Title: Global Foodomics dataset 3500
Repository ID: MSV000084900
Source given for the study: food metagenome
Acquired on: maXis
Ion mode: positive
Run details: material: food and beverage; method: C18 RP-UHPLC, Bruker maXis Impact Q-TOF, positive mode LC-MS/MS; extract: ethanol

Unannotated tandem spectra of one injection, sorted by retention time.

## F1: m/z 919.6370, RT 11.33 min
309.2777 | 13 / 599.5247 | 3 / 915.6328 | 6 / 916.1340 | 5 / 916.6368 | 9 / 917.1421 | 4 / 917.6248 | 19 / 917.7163 | 10 / 918.1304 | 28 / 919.6396 | 100

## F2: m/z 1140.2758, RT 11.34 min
133.0837 | 1 / 265.2481 | 1 / 281.2473 | 1 / 283.2640 | 1 / 307.2614 | 1 / 309.2788 | 16 / 310.2814 | 5 / 613.4217 | 1 / 1068.7186 | 1 / 1069.2213 | 1 / 1103.7510 | 1 / 1104.2460 | 2 / 1104.7466 | 2 / 1105.2526 | 1 / 1105.7440 | 1 / 1112.7500 | 1 / 1113.2532 | 1 / 1135.7661 | 2 / 1136.2661 | 4 / 1136.7717 | 3 / 1137.2820 | 2 / 1137.7755 | 2 / 1138.2778 | 2 / 1138.7633 | 22 / 1140.2745 | 100

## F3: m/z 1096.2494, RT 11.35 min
133.0851 | 1 / 265.2481 | 1 / 281.2455 | 2 / 283.2595 | 1 / 284.2722 | 1 / 309.2781 | 20 / 310.2813 | 5 / 311.2881 | 1 / 335.2960 | 1 / 569.4116 | 1 / 613.4274 | 1 / 1030.7112 | 1 / 1060.7095 | 1 / 1061.2192 | 1 / 1068.7285 | 1 / 1069.2319 | 1 / 1069.7225 | 1 / 1091.7383 | 4 / 1092.2407 | 11 / 1092.7394 | 11 / 1093.2468 | 5 / 1093.7455 | 3 / 1094.2371 | 3 / 1094.7390 | 6 / 1096.2487 | 100

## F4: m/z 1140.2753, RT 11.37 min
133.0852 | 1 / 281.2469 | 1 / 307.2654 | 1 / 309.2787 | 15 / 310.2832 | 5 / 311.2842 | 1 / 613.4272 | 1 / 657.4574 | 1 / 745.5093 | 1 / 1069.2162 | 1 / 1069.7357 | 1 / 1074.2346 | 1 / 1103.7516 | 1 / 1104.2502 | 1 / 1104.7565 | 2 / 1105.2563 | 2 / 1105.7537 | 1 / 1112.7563 | 1 / 1135.7555 | 2 / 1136.2668 | 4 / 1136.7676 | 3 / 1137.2736 | 2 / 1137.7855 | 2 / 1138.2745 | 2 / 1138.7681 | 28 / 1140.2728 | 100

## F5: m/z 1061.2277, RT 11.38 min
255.2300 | 6 / 281.2458 | 4 / 283.2590 | 4 / 309.2789 | 31 / 310.2802 | 6 / 979.6786 | 2 / 1025.1998 | 2 / 1029.6951 | 2 / 1030.1844 | 2 / 1056.7148 | 2 / 1057.2186 | 5 / 1057.7175 | 7 / 1058.0116 | 2 / 1058.2249 | 8 / 1058.3585 | 4 / 1058.7244 | 10 / 1059.2262 | 11 / 1059.7151 | 36 / 1061.2266 | 100

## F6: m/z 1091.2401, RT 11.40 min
133.0842 | 1 / 177.1118 | 1 / 255.2318 | 5 / 281.2490 | 1 / 283.2615 | 3 / 284.2684 | 1 / 309.2773 | 24 / 310.2823 | 4 / 353.3002 | 1 / 569.3969 | 1 / 657.4536 | 1 / 745.5067 | 1 / 1007.6880 | 1 / 1053.7289 | 1 / 1060.2015 | 1 / 1060.7188 | 2 / 1061.2233 | 1 / 1061.7268 | 1 / 1062.2197 | 1 / 1067.7089 | 1 / 1087.7396 | 6 / 1088.2417 | 7 / 1088.7494 | 4 / 1089.2501 | 4 / 1091.2372 | 100

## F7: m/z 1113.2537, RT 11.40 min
133.0837 | 3 / 255.2341 | 2 / 265.2507 | 3 / 281.2475 | 3 / 283.2643 | 3 / 307.2603 | 3 / 309.2777 | 46 / 310.2807 | 9 / 311.2875 | 1 / 525.2828 | 2 / 569.4100 | 1 / 613.4272 | 2 / 657.4531 | 1 / 701.4854 | 1 / 1047.7217 | 1 / 1081.7301 | 4 / 1082.2362 | 4 / 1082.7365 | 6 / 1083.2410 | 5 / 1083.7358 | 3 / 1084.2372 | 2 / 1109.2683 | 2 / 1109.7551 | 6 / 1110.2571 | 6 / 1110.7573 | 6 / 1111.2441 | 2 / 1111.7391 | 7 / 1113.2509 | 100

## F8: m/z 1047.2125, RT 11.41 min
255.2305 | 3 / 283.2591 | 5 / 309.2776 | 22 / 310.2830 | 6 / 752.8375 | 2 / 963.6194 | 2 / 963.6665 | 3 / 964.6788 | 2 / 965.1550 | 2 / 1009.1804 | 2 / 1043.2137 | 3 / 1043.7118 | 22 / 1043.9860 | 2 / 1044.2107 | 32 / 1044.7175 | 29 / 1045.2146 | 28 / 1047.2115 | 100

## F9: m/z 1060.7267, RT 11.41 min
133.0853 | 2 / 255.2327 | 4 / 281.2447 | 2 / 283.2630 | 5 / 295.2595 | 2 / 309.2775 | 31 / 310.2830 | 6 / 1025.2047 | 3 / 1030.6854 | 2 / 1031.2183 | 2 / 1056.2036 | 3 / 1056.7177 | 18 / 1057.0358 | 2 / 1057.2201 | 15 / 1057.7236 | 9 / 1058.2166 | 6 / 1058.7198 | 14 / 1060.7238 | 100

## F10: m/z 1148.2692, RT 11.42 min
281.2460 | 3 / 283.2645 | 3 / 307.2628 | 2 / 309.2780 | 17 / 310.2807 | 5 / 1061.2173 | 2 / 1061.7249 | 2 / 1068.7202 | 3 / 1069.2280 | 3 / 1069.7173 | 1 / 1082.7268 | 2 / 1083.2333 | 2 / 1112.7463 | 2 / 1113.2461 | 3 / 1113.7563 | 4 / 1114.7473 | 1 / 1116.7461 | 3 / 1117.2537 | 2 / 1117.7581 | 11 / 1118.2643 | 13 / 1118.7556 | 8 / 1119.2693 | 5 / 1119.7577 | 2 / 1144.7767 | 2 / 1145.2700 | 2 / 1146.2697 | 2 / 1146.7620 | 3 / 1148.2717 | 100

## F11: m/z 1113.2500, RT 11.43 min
133.0826 | 1 / 255.2305 | 4 / 265.2494 | 2 / 281.2454 | 4 / 282.2526 | 2 / 283.2625 | 3 / 307.2622 | 2 / 309.2780 | 42 / 310.2814 | 9 / 311.2854 | 2 / 353.3015 | 1 / 1047.2069 | 2 / 1047.7269 | 1 / 1075.2233 | 1 / 1081.7245 | 4 / 1082.2317 | 4 / 1082.7368 | 7 / 1083.2401 | 6 / 1083.7444 | 2 / 1084.2500 | 2 / 1109.2571 | 3 / 1109.7552 | 5 / 1110.2566 | 7 / 1110.7574 | 4 / 1111.0422 | 1 / 1111.2627 | 4 / 1111.7407 | 6 / 1113.2517 | 100

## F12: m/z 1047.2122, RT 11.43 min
133.0864 | 2 / 255.2326 | 4 / 281.2495 | 2 / 283.2636 | 2 / 297.2805 | 1 / 309.2783 | 20 / 310.2831 | 5 / 311.2868 | 2 / 963.6683 | 3 / 964.6544 | 2 / 965.1580 | 2 / 1010.1890 | 1 / 1043.2239 | 3 / 1043.7037 | 22 / 1044.2126 | 21 / 1044.7109 | 20 / 1045.2178 | 21 / 1047.2107 | 100

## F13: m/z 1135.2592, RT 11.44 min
133.0845 | 3 / 255.2312 | 3 / 265.2537 | 4 / 283.2603 | 4 / 307.2619 | 6 / 309.2778 | 77 / 310.2810 | 14 / 311.2845 | 3 / 1047.7201 | 3 / 1068.7220 | 4 / 1069.2269 | 5 / 1069.7197 | 4 / 1096.7483 | 3 / 1097.2551 | 4 / 1097.7521 | 3 / 1103.7467 | 13 / 1104.2429 | 17 / 1104.7433 | 13 / 1105.2456 | 10 / 1105.7583 | 4 / 1130.7623 | 3 / 1131.2725 | 5 / 1131.7716 | 10 / 1132.2762 | 7 / 1132.7740 | 6 / 1133.2465 | 6 / 1133.7401 | 14 / 1135.2644 | 100

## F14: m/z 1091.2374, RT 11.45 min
133.0857 | 1 / 177.1121 | 1 / 255.2320 | 3 / 265.2510 | 1 / 281.2478 | 2 / 282.2472 | 1 / 283.2612 | 1 / 309.2787 | 33 / 310.2809 | 7 / 311.2777 | 1 / 353.3036 | 1 / 796.5256 | 1 / 1023.7133 | 1 / 1053.7284 | 1 / 1056.7269 | 1 / 1059.7097 | 1 / 1060.2178 | 1 / 1060.7256 | 2 / 1061.2194 | 2 / 1061.7354 | 1 / 1062.2319 | 1 / 1087.2351 | 1 / 1087.7332 | 4 / 1088.2388 | 6 / 1088.7451 | 6 / 1089.2329 | 3 / 1089.7333 | 5 / 1091.2378 | 100

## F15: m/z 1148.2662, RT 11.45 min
281.2448 | 3 / 282.2521 | 1 / 307.2589 | 3 / 309.2771 | 21 / 310.2790 | 3 / 311.2877 | 2 / 1061.2325 | 1 / 1068.7195 | 2 / 1069.2305 | 3 / 1069.7386 | 2 / 1082.7324 | 2 / 1083.7416 | 2 / 1112.7435 | 3 / 1113.2560 | 3 / 1113.7482 | 3 / 1116.7527 | 2 / 1117.2528 | 1 / 1117.7551 | 15 / 1118.2609 | 15 / 1118.7660 | 9 / 1119.2645 | 3 / 1119.7653 | 1 / 1144.7650 | 2 / 1145.2635 | 2 / 1145.7762 | 1 / 1146.2533 | 2 / 1146.7494 | 6 / 1148.2712 | 100

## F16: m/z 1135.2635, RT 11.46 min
133.0847 | 3 / 281.2357 | 3 / 307.2611 | 9 / 308.2682 | 3 / 309.2783 | 84 / 310.2816 | 22 / 311.2827 | 3 / 353.3057 | 3 / 789.5294 | 3 / 1068.7164 | 4 / 1069.2253 | 5 / 1069.7279 | 3 / 1096.7340 | 3 / 1097.2407 | 4 / 1097.7643 | 4 / 1103.7410 | 16 / 1104.2445 | 16 / 1104.7563 | 18 / 1105.2476 | 11 / 1105.7463 | 8 / 1106.2686 | 4 / 1131.2646 | 6 / 1131.7668 | 11 / 1132.2649 | 9 / 1132.7649 | 6 / 1133.2732 | 8 / 1133.7474 | 11 / 1135.2645 | 100

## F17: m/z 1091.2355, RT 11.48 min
111.1176 | 1 / 133.0838 | 2 / 255.2322 | 5 / 256.2401 | 1 / 265.2534 | 1 / 281.2459 | 2 / 282.2526 | 1 / 283.2648 | 3 / 284.2706 | 1 / 307.2636 | 1 / 309.2781 | 34 / 310.2808 | 6 / 311.2829 | 1 / 1025.1857 | 1 / 1059.7173 | 1 / 1060.2178 | 2 / 1060.7245 | 2 / 1061.2269 | 3 / 1061.7235 | 2 / 1062.2300 | 1 / 1062.7190 | 1 / 1087.2340 | 1 / 1087.7401 | 5 / 1088.2421 | 7 / 1088.7462 | 6 / 1089.2388 | 5 / 1089.3467 | 1 / 1091.2357 | 100

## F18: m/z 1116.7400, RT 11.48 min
281.2478 | 3 / 307.2648 | 2 / 309.2789 | 50 / 310.2814 | 8 / 1046.7069 | 2 / 1047.2109 | 2 / 1047.7084 | 3 / 1081.7249 | 5 / 1082.2258 | 3 / 1082.7361 | 5 / 1083.2374 | 5 / 1083.7378 | 5 / 1084.2374 | 2 / 1112.7458 | 39 / 1113.2500 | 100 / 1113.7521 | 79 / 1114.2507 | 34 / 1114.7585 | 15 / 1116.7523 | 53

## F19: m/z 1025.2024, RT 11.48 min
255.2320 | 9 / 309.2794 | 27 / 310.2777 | 6 / 941.6455 | 4 / 942.6455 | 4 / 1021.2097 | 7 / 1021.6941 | 50 / 1021.9892 | 4 / 1022.1964 | 49 / 1022.6955 | 74 / 1022.9780 | 4 / 1023.2023 | 68 / 1025.1941 | 100

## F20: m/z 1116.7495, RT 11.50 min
265.2550 | 3 / 281.2498 | 3 / 283.2640 | 2 / 307.2626 | 3 / 309.2777 | 52 / 310.2816 | 12 / 1046.7136 | 3 / 1081.7251 | 4 / 1082.2371 | 6 / 1082.7340 | 7 / 1083.2424 | 5 / 1083.7422 | 5 / 1112.7472 | 43 / 1113.2504 | 100 / 1113.7516 | 84 / 1114.2556 | 38 / 1114.7542 | 17 / 1116.7506 | 64

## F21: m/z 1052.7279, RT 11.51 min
255.2309 | 5 / 281.2485 | 9 / 283.2628 | 7 / 309.2784 | 42 / 310.2784 | 9 / 1021.7009 | 4 / 1024.6919 | 3 / 1048.2159 | 6 / 1048.7133 | 38 / 1049.2152 | 17 / 1049.7103 | 19 / 1050.2101 | 14 / 1050.7098 | 18 / 1051.2167 | 22 / 1052.7219 | 100

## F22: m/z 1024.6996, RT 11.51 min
255.2300 | 3 / 297.2763 | 4 / 309.2766 | 19 / 310.2796 | 3 / 941.6342 | 4 / 964.6609 | 3 / 987.1798 | 4 / 989.1916 | 3 / 1020.7055 | 5 / 1021.1999 | 12 / 1021.3354 | 3 / 1021.6956 | 47 / 1021.9753 | 3 / 1022.1993 | 41 / 1022.6965 | 63 / 1022.9833 | 3 / 1024.6990 | 100

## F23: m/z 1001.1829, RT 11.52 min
309.2793 | 33 / 310.2834 | 8 / 789.5325 | 5 / 963.6470 | 5 / 964.1699 | 7 / 964.6577 | 17 / 965.1232 | 5 / 965.1721 | 5 / 997.1731 | 8 / 997.6750 | 14 / 998.1936 | 10 / 998.6889 | 18 / 999.1824 | 22 / 999.6810 | 68 / 1001.1865 | 100

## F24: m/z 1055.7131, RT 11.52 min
255.2316 | 9 / 281.2453 | 6 / 283.2601 | 13 / 309.2775 | 39 / 310.2822 | 11 / 985.6762 | 4 / 986.6870 | 4 / 1022.1962 | 5 / 1023.1874 | 4 / 1023.6649 | 3 / 1024.2150 | 3 / 1024.6984 | 4 / 1025.1923 | 4 / 1051.7152 | 42 / 1052.2192 | 86 / 1052.3390 | 5 / 1052.7233 | 100 / 1053.0171 | 6 / 1053.2230 | 76 / 1053.7229 | 49 / 1054.0052 | 3 / 1055.7097 | 50

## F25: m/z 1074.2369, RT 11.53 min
133.0828 | 1 / 265.2466 | 1 / 281.2460 | 2 / 283.2628 | 3 / 309.2783 | 22 / 310.2828 | 6 / 311.2928 | 1 / 569.4025 | 1 / 986.6890 | 1 / 1038.7263 | 1 / 1044.2198 | 1 / 1044.7113 | 1 / 1046.7040 | 1 / 1047.2206 | 2 / 1047.7299 | 1 / 1048.2170 | 1 / 1069.2201 | 1 / 1069.7217 | 7 / 1070.2299 | 17 / 1070.7279 | 20 / 1071.2311 | 7 / 1071.7291 | 6 / 1072.2201 | 4 / 1072.5527 | 1 / 1072.7257 | 9 / 1074.2336 | 100

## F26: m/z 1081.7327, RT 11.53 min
255.2301 | 1 / 256.2371 | 1 / 265.2470 | 1 / 281.2475 | 5 / 282.2488 | 2 / 283.2614 | 4 / 307.2624 | 1 / 309.2780 | 27 / 310.2829 | 4 / 745.5099 | 1 / 1046.7100 | 5 / 1047.2147 | 5 / 1047.7130 | 4 / 1048.2142 | 3 / 1048.7122 | 1 / 1051.7272 | 2 / 1052.2010 | 1 / 1052.6929 | 1 / 1077.7268 | 7 / 1078.2310 | 16 / 1078.7343 | 11 / 1079.2343 | 7 / 1079.7350 | 7 / 1079.8287 | 1 / 1081.7289 | 100

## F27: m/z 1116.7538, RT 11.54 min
133.0838 | 2 / 265.2542 | 2 / 281.2480 | 3 / 283.2612 | 2 / 307.2600 | 4 / 309.2780 | 52 / 310.2805 | 12 / 1046.7106 | 2 / 1081.7341 | 7 / 1082.2391 | 7 / 1082.7412 | 7 / 1083.2446 | 7 / 1083.7488 | 4 / 1091.2402 | 4 / 1112.7494 | 40 / 1113.2512 | 100 / 1113.7529 | 71 / 1114.2545 | 40 / 1114.7560 | 19 / 1116.7500 | 73

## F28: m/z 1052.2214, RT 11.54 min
255.2319 | 3 / 281.2490 | 8 / 283.2632 | 8 / 309.2777 | 44 / 310.2785 | 8 / 311.2968 | 3 / 986.1831 | 3 / 986.6819 | 4 / 1016.6859 | 4 / 1021.6938 | 4 / 1024.6794 | 3 / 1047.7120 | 11 / 1048.2141 | 52 / 1048.7212 | 49 / 1049.2231 | 16 / 1049.7047 | 11 / 1050.2053 | 12 / 1050.7047 | 21 / 1052.2218 | 100

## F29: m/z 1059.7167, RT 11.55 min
255.2310 | 12 / 265.2466 | 2 / 281.2471 | 7 / 283.2669 | 13 / 307.2667 | 4 / 309.2789 | 67 / 310.2834 | 10 / 1022.6998 | 3 / 1023.6994 | 3 / 1024.6809 | 4 / 1025.1847 | 3 / 1025.7059 | 6 / 1027.7145 | 2 / 1029.6949 | 4 / 1055.7159 | 32 / 1056.2195 | 56 / 1056.7134 | 40 / 1057.2217 | 23 / 1057.7177 | 14 / 1059.7190 | 100

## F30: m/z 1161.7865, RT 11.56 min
307.2649 | 2 / 309.2787 | 15 / 310.2832 | 4 / 311.2867 | 1 / 1074.7450 | 1 / 1075.2477 | 1 / 1081.7305 | 1 / 1082.2462 | 1 / 1082.7439 | 2 / 1083.7345 | 1 / 1091.2334 | 1 / 1091.7333 | 1 / 1095.7418 | 2 / 1096.2549 | 2 / 1096.7521 | 1 / 1117.7631 | 1 / 1125.7616 | 2 / 1126.2618 | 4 / 1126.7618 | 3 / 1127.2605 | 2 / 1127.7587 | 1 / 1157.7710 | 3 / 1158.2782 | 3 / 1158.7836 | 2 / 1159.3004 | 1 / 1159.7987 | 2 / 1160.2729 | 1 / 1161.7841 | 100

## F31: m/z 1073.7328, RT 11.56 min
281.2434 | 2 / 283.2633 | 2 / 309.2785 | 23 / 310.2811 | 4 / 1039.2083 | 1 / 1039.7340 | 1 / 1046.6985 | 1 / 1069.2180 | 5 / 1069.7295 | 40 / 1070.2296 | 48 / 1070.7302 | 17 / 1071.2349 | 7 / 1071.7330 | 6 / 1072.2314 | 4 / 1073.7336 | 100

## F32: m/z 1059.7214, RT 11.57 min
255.2297 | 7 / 265.2531 | 3 / 281.2450 | 4 / 283.2597 | 6 / 284.2682 | 4 / 309.2777 | 47 / 310.2834 | 11 / 311.2929 | 2 / 768.1794 | 2 / 1024.2119 | 2 / 1024.6954 | 6 / 1025.1934 | 5 / 1025.6957 | 3 / 1026.2133 | 3 / 1055.7166 | 25 / 1056.2155 | 55 / 1056.7161 | 38 / 1057.2238 | 20 / 1057.7196 | 11 / 1058.1981 | 6 / 1059.7192 | 100

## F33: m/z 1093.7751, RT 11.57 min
309.2790 | 28 / 310.2802 | 4 / 1060.7231 | 3 / 1061.2313 | 3 / 1061.7509 | 2 / 1089.7448 | 2 / 1090.2347 | 4 / 1090.7380 | 75 / 1091.2373 | 100 / 1091.7412 | 74 / 1092.2415 | 39

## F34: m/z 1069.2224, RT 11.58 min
255.2315 | 3 / 265.2568 | 1 / 281.2482 | 2 / 283.2611 | 3 / 284.2668 | 1 / 307.2601 | 1 / 309.2788 | 21 / 310.2822 | 5 / 311.2824 | 1 / 1033.7059 | 1 / 1034.1830 | 1 / 1034.7126 | 1 / 1037.6946 | 1 / 1038.2073 | 1 / 1038.7131 | 1 / 1039.2106 | 1 / 1039.7029 | 1 / 1065.2194 | 1 / 1065.7260 | 4 / 1066.0231 | 1 / 1066.1617 | 1 / 1066.2323 | 8 / 1066.7262 | 7 / 1067.0153 | 1 / 1067.1554 | 1 / 1067.2333 | 5 / 1067.3738 | 1 / 1069.2246 | 100

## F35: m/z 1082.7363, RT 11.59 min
133.0855 | 1 / 255.2310 | 3 / 265.2562 | 1 / 281.2463 | 2 / 283.2625 | 3 / 284.2656 | 1 / 307.2615 | 1 / 309.2785 | 25 / 310.2830 | 4 / 311.2857 | 1 / 481.3510 | 1 / 701.4793 | 1 / 1046.7114 | 3 / 1047.2102 | 4 / 1047.7142 | 3 / 1048.2213 | 1 / 1051.7196 | 1 / 1052.2085 | 1 / 1052.7234 | 1 / 1078.7377 | 3 / 1079.2350 | 4 / 1079.7308 | 2 / 1080.0148 | 1 / 1080.2467 | 3 / 1080.7383 | 3 / 1081.0282 | 1 / 1081.1360 | 1 / 1082.7360 | 100

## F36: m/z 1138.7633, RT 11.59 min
265.2540 | 2 / 307.2616 | 4 / 309.2783 | 32 / 310.2829 | 7 / 1052.2174 | 1 / 1068.7245 | 3 / 1069.2219 | 3 / 1069.7275 | 2 / 1070.2208 | 1 / 1073.7301 | 2 / 1074.2363 | 2 / 1074.7369 | 1 / 1095.7400 | 1 / 1096.2516 | 1 / 1096.7449 | 1 / 1103.7430 | 5 / 1104.2393 | 5 / 1104.7421 | 6 / 1105.2513 | 4 / 1105.7598 | 3 / 1106.2484 | 2 / 1106.7269 | 1 / 1134.7614 | 12 / 1135.2645 | 30 / 1135.7659 | 23 / 1136.2621 | 11 / 1136.7744 | 8 / 1138.7635 | 100

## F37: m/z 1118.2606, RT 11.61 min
265.2500 | 1 / 281.2466 | 1 / 283.2597 | 1 / 307.2615 | 1 / 309.2780 | 14 / 310.2810 | 3 / 1081.7278 | 2 / 1082.2339 | 2 / 1082.7401 | 2 / 1083.2340 | 2 / 1083.7401 | 1 / 1090.7334 | 1 / 1091.2264 | 1 / 1113.7538 | 1 / 1114.2534 | 4 / 1114.7511 | 3 / 1115.2697 | 2 / 1115.7684 | 1 / 1116.2542 | 2 / 1116.7522 | 28 / 1118.2601 | 100

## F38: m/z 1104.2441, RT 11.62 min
255.2291 | 1 / 265.2497 | 1 / 281.2499 | 3 / 283.2608 | 2 / 307.2559 | 1 / 309.2776 | 19 / 310.2811 | 4 / 311.2852 | 1 / 525.2747 | 1 / 569.4041 | 1 / 1039.7306 | 1 / 1068.7222 | 2 / 1069.2236 | 5 / 1069.7286 | 3 / 1070.2181 | 1 / 1071.7281 | 1 / 1073.7311 | 4 / 1074.2360 | 4 / 1074.7410 | 2 / 1075.2427 | 1 / 1100.2474 | 2 / 1100.7489 | 2 / 1101.2598 | 2 / 1101.7471 | 2 / 1102.2498 | 2 / 1102.3785 | 1 / 1102.7405 | 3 / 1104.2451 | 100

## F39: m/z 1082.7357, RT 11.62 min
133.0838 | 1 / 255.2321 | 1 / 281.2477 | 3 / 283.2601 | 3 / 307.2628 | 1 / 309.2774 | 23 / 310.2810 | 5 / 353.3041 | 1 / 569.3967 | 1 / 613.4271 | 1 / 833.5676 | 1 / 1045.7358 | 1 / 1046.7086 | 3 / 1047.2144 | 5 / 1047.7144 | 3 / 1048.2213 | 1 / 1050.7042 | 1 / 1051.7115 | 1 / 1052.2161 | 1 / 1052.7194 | 1 / 1053.2219 | 1 / 1078.2308 | 1 / 1078.7290 | 4 / 1079.2332 | 4 / 1079.7365 | 3 / 1080.2317 | 1 / 1080.7321 | 4 / 1082.7356 | 100

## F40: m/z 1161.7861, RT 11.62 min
307.2625 | 2 / 309.2776 | 14 / 310.2807 | 4 / 1074.2379 | 2 / 1074.7336 | 1 / 1081.7367 | 1 / 1082.2366 | 1 / 1082.7366 | 2 / 1090.7311 | 1 / 1091.2356 | 1 / 1091.7349 | 1 / 1095.7469 | 2 / 1096.2501 | 3 / 1096.7501 | 2 / 1097.2432 | 1 / 1125.7529 | 2 / 1126.2550 | 3 / 1126.7560 | 3 / 1127.2703 | 2 / 1127.7729 | 1 / 1157.2789 | 1 / 1157.7786 | 3 / 1158.2805 | 2 / 1158.7960 | 2 / 1159.2889 | 2 / 1159.8044 | 2 / 1160.2734 | 2 / 1161.7834 | 100

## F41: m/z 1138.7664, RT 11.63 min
133.0861 | 1 / 265.2497 | 1 / 283.2620 | 1 / 307.2620 | 5 / 309.2785 | 26 / 310.2820 | 7 / 657.4630 | 1 / 1060.7327 | 1 / 1068.7277 | 1 / 1069.2213 | 3 / 1069.7266 | 2 / 1070.2366 | 1 / 1073.7303 | 3 / 1074.2394 | 2 / 1074.7402 | 2 / 1103.7441 | 5 / 1104.2458 | 7 / 1104.7532 | 8 / 1105.2567 | 4 / 1105.7445 | 2 / 1106.2531 | 1 / 1106.7612 | 1 / 1134.7638 | 12 / 1135.2611 | 26 / 1135.7648 | 19 / 1136.2651 | 10 / 1136.7726 | 6 / 1138.7642 | 100

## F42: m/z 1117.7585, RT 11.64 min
265.2486 | 1 / 281.2475 | 1 / 307.2657 | 1 / 309.2782 | 16 / 310.2809 | 4 / 1046.7092 | 1 / 1047.2080 | 1 / 1047.7114 | 1 / 1081.7262 | 2 / 1082.2347 | 3 / 1082.7316 | 3 / 1083.2416 | 2 / 1083.7395 | 1 / 1084.2476 | 1 / 1091.7380 | 1 / 1113.2562 | 2 / 1113.7539 | 9 / 1114.2556 | 9 / 1114.7535 | 3 / 1115.2582 | 2 / 1115.7567 | 2 / 1116.2579 | 2 / 1117.7574 | 100

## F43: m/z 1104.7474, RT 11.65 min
133.0849 | 1 / 265.2476 | 1 / 281.2440 | 3 / 282.2519 | 1 / 283.2617 | 2 / 307.2595 | 1 / 309.2790 | 21 / 310.2812 | 5 / 569.4035 | 1 / 613.4261 | 1 / 657.4467 | 1 / 1039.2122 | 1 / 1068.7220 | 4 / 1069.2206 | 4 / 1069.7322 | 3 / 1070.2201 | 1 / 1070.7203 | 1 / 1073.7350 | 5 / 1074.2365 | 5 / 1074.7363 | 3 / 1075.2330 | 1 / 1100.7406 | 2 / 1101.2441 | 1 / 1101.7441 | 2 / 1102.2555 | 1 / 1102.7517 | 3 / 1103.2454 | 3 / 1104.7478 | 100

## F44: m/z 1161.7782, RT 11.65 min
307.2638 | 2 / 308.2654 | 1 / 309.2787 | 14 / 310.2827 | 3 / 1074.2303 | 1 / 1074.7426 | 1 / 1075.2485 | 1 / 1081.7230 | 1 / 1082.2325 | 1 / 1082.7323 | 1 / 1090.7344 | 1 / 1091.2355 | 1 / 1095.7504 | 3 / 1096.2551 | 3 / 1096.7523 | 3 / 1097.2568 | 1 / 1125.7618 | 2 / 1126.2557 | 2 / 1126.7596 | 3 / 1127.2649 | 2 / 1127.7595 | 1 / 1157.7784 | 2 / 1158.2856 | 3 / 1158.7703 | 2 / 1159.3063 | 2 / 1159.7823 | 1 / 1160.2607 | 1 / 1161.7830 | 100

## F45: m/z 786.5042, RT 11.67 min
120.9641 | 24 / 146.9798 | 6 / 164.0072 | 69 / 184.0712 | 15 / 309.2782 | 4 / 415.2167 | 4 / 487.2214 | 5 / 488.2220 | 5 / 623.5031 | 29 / 624.5049 | 17 / 642.4947 | 8 / 645.4833 | 100 / 646.4871 | 47 / 647.4906 | 14 / 649.5184 | 6 / 663.4916 | 6 / 740.4708 | 6 / 743.4639 | 45 / 744.4649 | 28 / 745.4766 | 10 / 782.5230 | 5 / 782.8559 | 20 / 783.1920 | 11 / 783.5156 | 18 / 783.8627 | 8 / 784.1957 | 4 / 784.5158 | 9 / 786.5084 | 76

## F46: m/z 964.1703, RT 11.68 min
309.2761 | 6 / 960.1636 | 3 / 960.6657 | 3 / 961.1560 | 3 / 961.6558 | 16 / 962.1538 | 20 / 962.6574 | 20 / 964.1697 | 100

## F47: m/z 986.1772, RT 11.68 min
309.2787 | 10 / 310.2862 | 3 / 951.6714 | 2 / 982.1708 | 4 / 982.6556 | 3 / 983.6698 | 18 / 984.1635 | 20 / 984.6671 | 23 / 986.1804 | 100

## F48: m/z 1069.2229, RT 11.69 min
121.1006 | 1 / 255.2323 | 2 / 265.2524 | 1 / 281.2474 | 2 / 283.2629 | 2 / 307.2649 | 1 / 309.2791 | 22 / 310.2813 | 5 / 311.2862 | 2 / 657.4542 | 1 / 701.4791 | 1 / 1033.6924 | 1 / 1034.2006 | 1 / 1034.7003 | 1 / 1037.7083 | 1 / 1038.1974 | 1 / 1038.7151 | 2 / 1039.2195 | 2 / 1039.7096 | 1 / 1065.2274 | 1 / 1065.7249 | 5 / 1066.2307 | 6 / 1066.3318 | 1 / 1066.7253 | 7 / 1067.2333 | 4 / 1067.3707 | 1 / 1067.5804 | 1 / 1069.2238 | 100

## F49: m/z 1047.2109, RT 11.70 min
255.2337 | 2 / 265.2509 | 1 / 281.2459 | 1 / 283.2606 | 2 / 309.2784 | 11 / 310.2850 | 3 / 963.6818 | 1 / 1009.6982 | 1 / 1012.1905 | 1 / 1016.6938 | 1 / 1017.1942 | 1 / 1043.2166 | 1 / 1043.7140 | 7 / 1044.2112 | 10 / 1044.7145 | 8 / 1045.2136 | 7 / 1047.2109 | 100

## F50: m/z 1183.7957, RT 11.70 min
307.2630 | 2 / 309.2785 | 11 / 310.2831 | 3 / 1095.7449 | 4 / 1096.2461 | 7 / 1096.7552 | 5 / 1097.2490 | 3 / 1103.7429 | 2 / 1104.2467 | 4 / 1104.7440 | 3 / 1116.7612 | 2 / 1117.2595 | 4 / 1117.7598 | 7 / 1118.2604 | 8 / 1118.7625 | 5 / 1119.2573 | 3 / 1140.2671 | 2 / 1147.7681 | 3 / 1148.2699 | 3 / 1148.7716 | 3 / 1149.2820 | 3 / 1179.7865 | 2 / 1180.3158 | 2 / 1180.8015 | 2 / 1181.3093 | 3 / 1181.7760 | 2 / 1181.8191 | 2 / 1183.7953 | 100

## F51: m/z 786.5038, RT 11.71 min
117.0681 | 6 / 120.9641 | 36 / 145.9956 | 7 / 146.9810 | 4 / 164.0067 | 56 / 175.1505 | 4 / 184.0727 | 11 / 415.2221 | 8 / 487.2234 | 6 / 605.4498 | 6 / 623.5029 | 36 / 624.5029 | 16 / 641.4843 | 5 / 645.4837 | 100 / 646.4903 | 46 / 647.4863 | 6 / 663.4896 | 7 / 740.4794 | 7 / 743.4636 | 59 / 744.4648 | 24 / 745.4805 | 8 / 782.5164 | 6 / 782.8590 | 14 / 783.1921 | 11 / 783.5205 | 14 / 783.8510 | 7 / 784.5167 | 8 / 786.5070 | 59
